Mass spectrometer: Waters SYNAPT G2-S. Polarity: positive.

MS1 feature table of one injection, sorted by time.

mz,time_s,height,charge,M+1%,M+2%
896.688,509,2.4e2,-,-,-
140.960,509,2.4e2,-,-,-
209.188,509,2.3e2,-,-,-
879.719,509,2.1e2,-,-,-
882.702,509,9.8e1,-,-,-
218.927,510,2.3e2,-,-,-
170.094,510,2.2e2,-,-,-
91.054,510,2.2e2,-,-,-
600.509,510,2.1e2,-,-,-
581.255,510,1.9e2,-,-,-
337.231,510,1.7e2,-,-,-
187.148,510,1.4e2,-,-,-
855.733,511,6.9e2,-,-,-
208.950,511,4.7e2,-,-,-
121.027,511,4.2e2,-,-,-
165.989,511,3.9e2,-,-,-
429.236,511,3.1e2,-,-,-
243.118,511,2.8e2,-,-,-
271.113,511,2.8e2,-,-,-
277.214,511,2.7e2,-,-,-
133.085,511,2.2e2,-,-,-
325.193,511,1.7e2,-,-,-
179.062,511,1.4e2,-,-,-
273.165,513,6.0e2,-,-,-
400.338,513,5.3e2,-,-,-
269.098,513,5.1e2,-,-,-
945.726,513,4.0e2,-,-,-
161.094,513,1.9e2,-,-,-
175.146,513,1.2e2,-,-,-
251.196,513,1.2e2,-,-,-
122.962,513,7.9e1,-,-,-
599.502,515,7.3e2,-,-,-
447.843,515,3.3e2,-,-,-
123.116,515,1.7e2,-,-,-
232.988,515,1.6e2,-,-,-
731.449,515,1.2e2,-,-,-
245.223,516,2.3e2,-,-,-
74.937,516,2.1e2,-,-,-
159.115,516,2.1e2,-,-,-
165.162,516,1.9e2,-,-,-
105.069,516,1.8e2,-,-,-
395.164,516,1.1e2,-,-,-
255.191,517,6.6e2,-,-,-
701.365,517,4.4e2,-,-,-
105.953,517,2.2e2,-,-,-
107.084,517,1.8e2,-,-,-
287.200,517,1.2e2,-,-,-
783.316,518,5.5e2,-,-,-
573.492,518,2.1e2,-,-,-
785.273,518,1.4e2,-,-,-
846.385,520,7.8e2,-,-,-
819.353,520,7.4e2,-,-,-
428.371,520,4.9e2,-,-,-
102.953,520,2.3e2,-,-,-
101.964,521,1.8e2,-,-,-
243.879,521,1.7e2,-,-,-
416.370,523,4.6e2,-,-,-
211.168,523,3.1e2,-,-,-
315.189,523,2.1e2,-,-,-
457.267,523,1.4e2,-,-,-
219.172,525,4.7e2,-,-,-
187.124,525,2.6e2,-,-,-
135.116,525,1.8e2,-,-,-
189.162,525,1.8e2,-,-,-
215.886,525,1.6e2,-,-,-
441.295,525,1.5e2,-,-,-
339.285,525,1.3e2,-,-,-
479.265,526,3.9e2,-,-,-
907.706,526,2.5e2,-,-,-
221.114,526,2.4e2,-,-,-
495.244,526,2.3e2,-,-,-
281.099,526,2.1e2,-,-,-
213.108,526,2.0e2,-,-,-
382.310,526,1.9e2,-,-,-
407.256,526,1.4e2,-,-,-
313.270,528,2.4e2,-,-,-
263.233,528,1.9e2,-,-,-
163.074,529,5.3e2,-,-,-
181.121,529,4.0e2,-,-,-
597.473,529,3.1e2,-,-,-
237.183,529,1.7e2,-,-,-
230.245,529,1.4e2,-,-,-
118.085,531,4.8e2,-,-,-
383.306,531,2.7e2,-,-,-
855.671,531,1.9e2,-,-,-
900.773,531,1.8e2,-,-,-
839.490,531,1.7e2,-,-,-
211.144,531,1.2e2,-,-,-
245.878,531,1.1e2,-,-,-
507.212,532,1.2e2,-,-,-
602.512,533,4.4e2,-,-,-
946.734,533,2.4e2,-,-,-
109.100,533,2.3e2,-,-,-
285.092,535,7.0e2,-,-,-
449.259,535,3.2e2,-,-,-
427.276,535,2.9e2,-,-,-
117.069,535,2.0e2,-,-,-
96.971,535,1.9e2,-,-,-
239.087,535,1.8e2,-,-,-
882.698,535,1.5e2,-,-,-
326.214,535,1.3e2,-,-,-
251.163,535,1.1e2,-,-,-
908.712,535,1.0e2,-,-,-
108.961,535,1.0e2,-,-,-
782.559,535,9.6e1,-,-,-
167.917,535,8.8e1,-,-,-
243.882,536,3.4e2,-,-,-
257.135,536,2.9e2,-,-,-
133.100,536,2.5e2,-,-,-
158.095,536,2.4e2,-,-,-
119.085,536,2.2e2,-,-,-
465.239,536,1.9e2,-,-,-
178.121,536,1.8e2,-,-,-
574.480,536,1.4e2,-,-,-
283.076,539,6.9e2,-,-,-
118.076,539,6.0e2,-,-,-
922.706,539,5.8e2,-,-,-
263.197,539,3.5e2,-,-,-
326.378,539,3.0e2,-,-,-
213.145,539,2.2e2,-,-,-
285.129,539,1.8e2,-,-,-
218.927,539,1.7e2,-,-,-
193.157,539,1.4e2,-,-,-
301.158,539,1.3e2,-,-,-
311.290,541,5.0e2,-,-,-
896.710,541,3.0e2,-,-,-
460.854,541,3.0e2,-,-,-
487.217,541,2.7e2,-,-,-
187.146,541,1.3e2,-,-,-
297.215,542,5.7e2,-,-,-
228.266,542,2.7e2,-,-,-
279.230,542,2.6e2,-,-,-
261.107,542,2.5e2,-,-,-
783.312,542,2.5e2,-,-,-
72.937,542,2.0e2,-,-,-
171.099,542,1.8e2,-,-,-
476.163,542,1.6e2,-,-,-
785.269,542,1.6e2,-,-,-
840.291,544,2.9e2,-,-,-
945.708,544,2.8e2,-,-,-
920.765,544,2.0e2,-,-,-
233.077,544,1.5e2,-,-,-
411.138,544,1.4e2,-,-,-
882.762,546,5.7e2,1,54,-
598.488,546,2.9e2,-,-,-
930.749,546,2.6e2,-,-,-
194.114,546,2.3e2,-,-,-
140.961,546,2.1e2,-,-,-
161.130,546,1.9e2,-,-,-
182.961,546,1.8e2,-,-,-
372.344,546,1.7e2,-,-,-
495.239,547,6.9e2,-,-,-
103.955,547,3.3e2,-,-,-
733.469,547,2.6e2,-,-,-
605.347,547,2.4e2,-,-,-
175.146,547,2.3e2,-,-,-
901.795,547,2.0e2,-,-,-
627.214,547,1.5e2,-,-,-
218.153,547,1.3e2,-,-,-
905.745,549,5.4e2,1,29,-
221.113,549,3.1e2,-,-,-
199.178,549,2.4e2,-,-,-
929.746,549,2.2e2,-,-,-
354.285,550,2.0e2,-,-,-
882.685,550,1.6e2,-,-,-
164.078,550,1.6e2,-,-,-
149.058,550,1.0e2,-,-,-
99.967,552,4.0e2,-,-,-
118.064,552,3.2e2,-,-,-
195.910,552,2.4e2,-,-,-
824.314,552,2.2e2,-,-,-
460.851,554,2.8e2,2,76,-
430.387,554,2.6e2,-,-,-
919.755,554,1.6e2,-,-,-
329.205,556,6.6e2,-,-,-
556.271,556,5.6e2,-,-,-
133.063,556,5.1e2,-,-,-
565.350,556,4.9e2,-,-,-
447.847,556,4.4e2,-,-,-
868.677,556,3.1e2,-,-,-
493.226,556,2.2e2,-,-,-
397.264,556,1.7e2,-,-,-
123.116,556,1.6e2,-,-,-
565.850,556,1.4e2,-,-,-
351.190,556,1.4e2,-,-,-
207.172,556,1.4e2,-,-,-
875.768,556,1.2e2,-,-,-
521.318,557,5.4e2,-,-,-
467.221,557,3.4e2,-,-,-
313.272,557,3.4e2,-,-,-
225.089,557,2.7e2,-,-,-
429.234,557,1.5e2,-,-,-
230.246,557,1.3e2,-,-,-
144.079,557,8.5e1,-,-,-
105.069,559,5.5e2,-,-,-
245.225,561,4.0e2,-,-,-
163.147,561,1.8e2,-,-,-
125.985,561,1.8e2,-,-,-
225.110,564,7.4e2,-,-,-
278.045,564,6.5e2,-,-,-
313.139,564,4.5e2,-,-,-
341.191,564,2.5e2,-,-,-
121.100,564,2.0e2,-,-,-
135.116,564,1.9e2,-,-,-
251.199,564,1.3e2,-,-,-
901.785,566,3.6e2,-,-,-
112.966,566,2.8e2,-,-,-
855.668,566,2.5e2,-,-,-
782.564,566,2.0e2,-,-,-
83.085,566,1.7e2,-,-,-
229.157,566,1.7e2,-,-,-
487.214,568,3.1e2,-,-,-
158.096,568,2.6e2,-,-,-
182.960,568,2.5e2,-,-,-
103.075,568,1.7e2,-,-,-
978.380,570,7.0e2,1,63,-
271.226,570,2.3e2,-,-,-
471.245,572,5.9e2,-,-,-
177.162,572,4.2e2,-,-,-
908.713,572,3.2e2,-,-,-
881.705,572,2.8e2,-,-,-
293.208,572,2.5e2,-,-,-
451.169,572,1.9e2,-,-,-
747.433,572,1.2e2,-,-,-
431.249,574,1.9e2,-,-,-
824.303,574,1.9e2,-,-,-
141.958,574,1.7e2,-,-,-
413.262,575,3.3e2,-,-,-
947.736,575,3.2e2,-,-,-
277.212,575,3.0e2,-,-,-
133.099,575,1.7e2,-,-,-
847.746,575,1.7e2,-,-,-
354.283,575,1.6e2,-,-,-
245.878,575,1.6e2,-,-,-
617.506,575,1.3e2,-,-,-
337.164,577,2.8e2,-,-,-
818.354,577,2.8e2,-,-,-
397.321,577,2.4e2,-,-,-
174.126,577,2.4e2,-,-,-
823.298,577,2.3e2,-,-,-
556.440,577,2.2e2,-,-,-
591.244,577,2.0e2,-,-,-
378.257,580,4.7e2,-,-,-
460.352,580,4.1e2,2,70,-
181.121,580,2.7e2,-,-,-
149.132,580,2.7e2,-,-,-
194.116,580,2.1e2,-,-,-
144.981,580,1.9e2,-,-,-
74.937,580,1.5e2,-,-,-
709.465,580,1.4e2,-,-,-
237.220,582,2.3e2,-,-,-
723.425,584,5.9e2,-,-,-
447.345,584,3.7e2,2,71,-
427.277,584,2.3e2,-,-,-
595.472,584,2.0e2,-,-,-
920.763,584,2.0e2,-,-,-
563.502,586,3.7e2,-,-,-
927.708,586,3.5e2,-,-,-
257.135,586,3.0e2,-,-,-
783.561,586,2.7e2,-,-,-
589.513,586,2.5e2,-,-,-
177.126,586,2.2e2,-,-,-
596.473,586,1.9e2,-,-,-
547.464,586,1.7e2,-,-,-
854.582,589,2.1e2,-,-,-
140.995,589,1.6e2,-,-,-
855.675,591,6.1e2,-,-,-
766.524,591,5.3e2,-,-,-
883.705,591,3.8e2,-,-,-
908.768,591,3.6e2,-,-,-
229.140,591,3.5e2,-,-,-
337.104,591,1.2e2,-,-,-
722.501,593,7.1e2,-,-,-
868.673,593,6.9e2,-,-,-
171.147,593,4.4e2,-,-,-
860.755,593,4.2e2,-,-,-
173.132,595,5.2e2,-,-,-
209.188,595,3.5e2,-,-,-
105.953,595,2.5e2,-,-,-
884.696,595,2.4e2,-,-,-
969.726,595,2.2e2,-,-,-
123.116,595,1.8e2,-,-,-
122.963,595,1.5e2,-,-,-
854.733,595,1.5e2,-,-,-
265.250,597,5.9e2,-,-,-
441.318,599,7.0e2,-,-,-
331.220,599,6.0e2,-,-,-
486.372,599,5.9e2,-,-,-
572.469,599,5.6e2,-,-,-
458.345,599,5.0e2,-,-,-
851.712,599,4.0e2,-,-,-
243.882,599,3.4e2,-,-,-
911.715,599,2.5e2,-,-,-
954.712,599,2.1e2,-,-,-
570.505,602,3.0e2,-,-,-
875.784,602,2.5e2,-,-,-
939.735,602,2.5e2,-,-,-
927.725,602,2.0e2,-,-,-
375.249,604,4.1e2,-,-,-
99.968,604,3.9e2,-,-,-
909.686,604,3.4e2,-,-,-
291.228,604,2.4e2,-,-,-
550.426,604,2.3e2,-,-,-
824.313,604,1.6e2,-,-,-
315.172,606,4.1e2,-,-,-
943.699,606,2.9e2,-,-,-
857.683,606,2.2e2,-,-,-
281.099,606,2.1e2,-,-,-
163.147,606,2.0e2,-,-,-
757.545,606,1.8e2,-,-,-
899.836,606,1.8e2,-,-,-
972.735,608,6.4e2,-,-,-
877.765,608,3.3e2,-,-,-
948.725,608,3.2e2,-,-,-
936.715,608,1.4e2,-,-,-
783.570,610,4.1e2,-,-,-
102.954,610,2.0e2,-,-,-
455.345,610,1.2e2,-,-,-
846.751,613,7.3e2,-,-,-
935.569,613,5.4e2,-,-,-
881.795,613,3.8e2,-,-,-
587.505,613,2.7e2,-,-,-
834.535,613,1.9e2,-,-,-
543.435,615,7.0e2,-,-,-
709.471,615,4.7e2,-,-,-
313.212,615,3.9e2,-,-,-
285.240,615,3.3e2,-,-,-
337.165,615,2.9e2,-,-,-
917.689,615,2.8e2,-,-,-
170.095,615,2.6e2,-,-,-
893.767,615,2.0e2,-,-,-
912.707,615,1.7e2,-,-,-
570.458,615,1.6e2,-,-,-
761.452,617,5.9e2,1,60,33
883.694,617,5.4e2,-,-,-
948.736,617,3.6e2,-,-,-
682.520,617,3.5e2,-,-,-
545.449,617,2.7e2,-,-,-
295.197,617,2.6e2,-,-,-
402.354,617,2.5e2,-,-,-
716.512,617,2.4e2,-,-,-
932.764,617,2.0e2,-,-,-
617.504,619,5.8e2,-,-,-
830.724,619,3.5e2,-,-,-
322.178,619,3.1e2,-,-,-
563.493,622,7.0e2,-,-,-
909.702,622,5.4e2,-,-,-
935.560,622,5.3e2,1,52,-
834.742,622,4.6e2,-,-,-
283.261,622,3.7e2,-,-,-
903.802,622,3.5e2,-,-,-
732.456,622,2.8e2,-,-,-
749.444,622,2.6e2,-,-,-
118.066,622,2.2e2,-,-,-
848.754,622,2.1e2,-,-,-
148.086,622,1.8e2,-,-,-
175.147,622,1.8e2,-,-,-
954.720,624,4.1e2,-,-,-
431.252,624,4.0e2,-,-,-
599.411,624,2.6e2,-,-,-
544.438,624,2.6e2,-,-,-
600.465,624,2.5e2,-,-,-
357.237,626,7.3e2,-,-,-
839.707,626,4.7e2,-,-,-
364.339,626,4.6e2,-,-,-
881.812,626,4.4e2,-,-,-
613.480,626,3.0e2,-,-,-
765.464,626,2.9e2,-,-,-
886.767,628,5.7e2,-,-,-
550.485,628,4.6e2,-,-,-
943.693,628,4.5e2,-,-,-
944.711,628,3.7e2,-,-,-
925.678,628,2.6e2,-,-,-
467.225,628,1.9e2,-,-,-
156.041,628,1.9e2,-,-,-
931.749,630,6.0e2,-,-,-
911.712,630,5.9e2,-,-,-
829.712,630,5.3e2,-,-,-
169.024,630,4.4e2,-,-,-
590.519,630,4.1e2,-,-,-
716.519,630,3.7e2,-,-,-
143.958,630,3.0e2,-,-,-
869.709,632,3.6e2,-,-,-
328.264,632,2.6e2,-,-,-
922.761,634,5.5e2,-,-,-
285.092,634,5.4e2,-,-,-
123.116,634,5.0e2,-,-,-
109.101,634,4.7e2,-,-,-
81.069,634,3.6e2,-,-,-
306.276,638,4.5e2,-,-,-
882.800,638,4.2e2,-,-,-
599.403,640,7.7e2,-,-,-
903.792,640,4.8e2,-,-,-
121.100,640,4.0e2,-,-,-
427.277,640,3.3e2,-,-,-
924.723,640,3.3e2,-,-,-
161.130,640,3.2e2,-,-,-
341.302,640,3.1e2,-,-,-
177.124,640,2.9e2,-,-,-
946.767,640,1.8e2,-,-,-
